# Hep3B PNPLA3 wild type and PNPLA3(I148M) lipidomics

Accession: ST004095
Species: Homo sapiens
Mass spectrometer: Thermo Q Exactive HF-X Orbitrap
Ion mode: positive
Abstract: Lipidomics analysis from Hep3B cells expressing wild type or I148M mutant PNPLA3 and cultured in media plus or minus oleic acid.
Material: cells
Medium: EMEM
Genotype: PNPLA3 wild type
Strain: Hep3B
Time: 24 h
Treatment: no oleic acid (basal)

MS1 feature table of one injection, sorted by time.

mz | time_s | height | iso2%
1619.1098 | 685 | 3.1e6 | -
341.3047 | 685 | 1.7e6 | -
1775.1212 | 685 | 1.7e6 | -
1530.0620 | 685 | 1.4e6 | -
758.6731 | 685 | 3.5e6 | -
788.5188 | 685 | 2.8e6 | -
758.4415 | 685 | 2.7e6 | -
778.5374 | 685 | 2.6e6 | -
758.1890 | 685 | 2.1e6 | -
772.7769 | 685 | 1.5e6 | -
1519.1409 | 686 | 3.7e6 | -
1508.0799 | 686 | 2.6e6 | -
750.5351 | 686 | 2.6e6 | -
1515.0624 | 686 | 2.2e6 | -
1568.1576 | 686 | 2.0e6 | -
758.6330 | 687 | 7.0e6 | -
1553.1238 | 687 | 1.9e6 | -
1550.1143 | 688 | 6.1e6 | -
802.6052 | 688 | 1.8e6 | -
1671.1409 | 688 | 1.6e6 | -
861.6201 | 688 | 1.3e6 | -
783.6149 | 688 | 1.1e6 | -
749.5327 | 689 | 5.3e6 | -
758.9581 | 689 | 2.1e6 | -
790.5381 | 689 | 1.9e6 | -
1680.1151 | 689 | 1.5e6 | -
653.5494 | 690 | 6.5e6 | -
1558.0844 | 690 | 1.4e6 | -
1551.1190 | 691 | 6.1e6 | -
1482.0521 | 691 | 3.6e6 | -
913.5799 | 691 | 3.1e6 | -
1521.0856 | 691 | 9.8e5 | -
790.5753 | 692 | 1.4e6 | -
758.1974 | 692 | 1.3e6 | -
702.5355 | 692 | 1.0e6 | -
752.5009 | 693 | 4.8e6 | -
764.7114 | 693 | 4.7e6 | -
784.6693 | 693 | 2.4e6 | -
796.5244 | 693 | 2.3e6 | -
753.4907 | 693 | 2.0e6 | -
765.7276 | 693 | 1.9e6 | -
792.0604 | 693 | 1.4e6 | -
726.7940 | 693 | 1.4e6 | -
779.1929 | 693 | 1.2e6 | -
1421.0138 | 693 | 8.9e5 | -
1474.0842 | 693 | 6.7e6 | 46
1501.1013 | 693 | 5.5e6 | -
738.5046 | 693 | 3.4e6 | -
723.5103 | 693 | 3.3e6 | -
1432.0371 | 693 | 3.3e6 | 47
1509.0710 | 693 | 1.8e6 | -
1569.1652 | 693 | 1.4e6 | -
738.3827 | 693 | 1.2e6 | -
771.5134 | 693 | 1.2e6 | -
1523.0851 | 693 | 9.2e5 | -
658.5094 | 694 | 1.4e6 | -
538.5187 | 694 | 1.3e6 | -
644.4929 | 694 | 8.0e5 | -
628.4974 | 694 | 6.9e5 | -
830.5670 | 695 | 1.0e6 | -
666.6587 | 695 | 1.0e6 | -
1458.0513 | 696 | 3.4e6 | 50
724.5139 | 696 | 2.1e6 | -
1528.0504 | 696 | 1.9e6 | -
282.2790 | 696 | 1.8e6 | -
863.5628 | 696 | 1.4e6 | -
1522.0846 | 696 | 8.7e5 | -
707.4911 | 696 | 7.8e5 | -
835.5308 | 697 | 2.2e6 | -
667.6129 | 697 | 1.5e6 | -
1579.0739 | 697 | 1.3e6 | -
1557.0864 | 697 | 1.3e6 | -
1624.0782 | 698 | 3.4e6 | 53
564.5344 | 698 | 1.3e6 | -
1503.1099 | 698 | 1.2e6 | -
819.3556 | 698 | 1.1e6 | -
1597.1249 | 698 | 9.8e5 | -
1533.1027 | 698 | 7.8e5 | -
699.6038 | 698 | 5.6e5 | -
1554.0711 | 699 | 5.7e6 | 47
1570.1063 | 699 | 1.4e6 | 84
816.5886 | 699 | 1.1e6 | -
736.6596 | 699 | 1.0e6 | -
748.4888 | 699 | 9.5e5 | -
805.8168 | 699 | 8.7e5 | -
628.5054 | 699 | 6.9e5 | -
764.5289 | 699 | 5.0e6 | -
834.5275 | 699 | 4.3e6 | -
846.6001 | 699 | 2.8e6 | -
865.5762 | 699 | 9.0e5 | -
1484.0662 | 700 | 4.5e6 | 44
1578.0699 | 700 | 1.5e6 | -
1505.0575 | 700 | 1.1e6 | -
1574.0654 | 700 | 1.0e6 | -
274.2736 | 700 | 9.1e5 | -
1462.0825 | 701 | 1.5e6 | -
584.4727 | 701 | 1.1e6 | -
1580.0836 | 702 | 1.9e6 | 53
864.5692 | 702 | 1.3e6 | -
728.5226 | 703 | 5.5e6 | -
860.5410 | 703 | 1.3e6 | -
714.9346 | 703 | 1.1e6 | -
726.2386 | 703 | 1.0e6 | -
1650.0951 | 703 | 1.0e6 | -
653.5496 | 704 | 3.2e6 | -
1496.1485 | 704 | 2.1e6 | -
1478.1149 | 704 | 1.8e6 | 41
791.5698 | 704 | 1.8e6 | -
1473.1596 | 705 | 2.5e6 | -
690.5415 | 705 | 1.5e6 | -
1596.1190 | 705 | 1.3e6 | -
683.6085 | 705 | 1.2e6 | -
753.2337 | 705 | 1.1e6 | -
1558.0994 | 705 | 8.4e5 | -
1511.1748 | 706 | 5.0e6 | 33
759.6954 | 706 | 3.9e6 | -
816.5740 | 706 | 3.3e6 | -
1485.1599 | 706 | 2.4e6 | -
1565.1435 | 706 | 1.7e6 | -
1567.1487 | 706 | 1.6e6 | -
760.7106 | 706 | 1.5e6 | -
1591.1583 | 706 | 1.3e6 | -
616.5373 | 706 | 1.1e6 | -
797.6517 | 706 | 1.1e6 | -
804.5524 | 707 | 4.7e6 | -
1506.2211 | 707 | 6.1e6 | 47
774.5429 | 707 | 4.1e6 | -
892.5893 | 707 | 2.3e6 | -
751.5997 | 707 | 1.8e6 | -
1562.1965 | 707 | 1.4e6 | -
313.2734 | 707 | 1.2e6 | -
754.0058 | 707 | 8.2e5 | -
1499.1759 | 708 | 6.1e6 | -
615.5343 | 708 | 2.2e6 | -
753.9873 | 708 | 1.2e6 | -
1466.1129 | 708 | 8.6e5 | -
657.5929 | 708 | 6.9e5 | -
1537.1918 | 709 | 7.3e6 | 41
1504.1311 | 709 | 2.5e6 | -
227.0702 | 709 | 1.1e6 | -
1506.1300 | 709 | 1.1e6 | -
1623.1390 | 710 | 9.5e5 | -
214.3521 | 711 | 2.6e6 | -
1592.1601 | 711 | 2.2e6 | -
1561.1865 | 711 | 2.1e6 | -
746.1981 | 711 | 1.0e6 | -
1500.1821 | 712 | 5.2e6 | 19
1492.1293 | 712 | 3.7e6 | 53
1568.1631 | 712 | 3.6e6 | 49
863.5636 | 712 | 2.2e6 | -
1528.1245 | 712 | 1.4e6 | -
828.6220 | 712 | 1.3e6 | -
1544.1520 | 712 | 1.1e6 | -
880.5899 | 713 | 4.0e6 | -
1052.7085 | 713 | 3.7e6 | 24
1554.1468 | 713 | 2.6e6 | -
818.6050 | 713 | 2.5e6 | -
1505.1323 | 713 | 2.3e6 | -
778.2008 | 713 | 2.2e6 | -
791.0466 | 713 | 2.2e6 | -
1540.2029 | 713 | 1.3e6 | -
741.6351 | 713 | 1.3e6 | -
779.1924 | 713 | 1.2e6 | -
792.0605 | 713 | 1.1e6 | -
1580.1634 | 713 | 9.1e5 | -
784.6503 | 713 | 2.9e6 | -
1593.1628 | 713 | 1.8e6 | -
746.9424 | 713 | 1.2e6 | -
339.2890 | 714 | 6.1e6 | -
1556.1609 | 714 | 3.5e6 | -
831.5707 | 714 | 1.7e6 | -
1563.2055 | 714 | 1.3e6 | -
732.5142 | 714 | 1.1e6 | -
778.5679 | 714 | 1.0e6 | -
717.5595 | 714 | 9.2e5 | -
826.5581 | 715 | 1.6e6 | -
615.4855 | 715 | 6.7e5 | -
794.5933 | 716 | 4.3e6 | -
820.6077 | 716 | 3.0e6 | -
752.5685 | 716 | 2.3e6 | -
710.5596 | 716 | 1.5e6 | -
1595.1818 | 716 | 1.2e6 | -
540.4468 | 716 | 9.6e5 | -
852.5715 | 716 | 7.9e5 | -
777.5638 | 717 | 3.5e6 | -
830.5666 | 717 | 3.3e6 | -
740.6441 | 717 | 2.4e6 | -
1557.1667 | 717 | 2.4e6 | -
367.3203 | 717 | 2.1e6 | -
1488.0987 | 717 | 1.7e6 | -
803.5792 | 717 | 1.4e6 | -
743.6037 | 717 | 1.4e6 | -
773.6303 | 717 | 1.1e6 | -
765.5244 | 717 | 1.1e6 | -
814.6119 | 717 | 9.7e5 | -
778.8987 | 717 | 8.7e5 | -
601.5189 | 718 | 5.1e6 | -
341.3048 | 718 | 4.6e6 | -
1575.1187 | 718 | 1.2e6 | -
1525.0994 | 718 | 1.1e6 | -
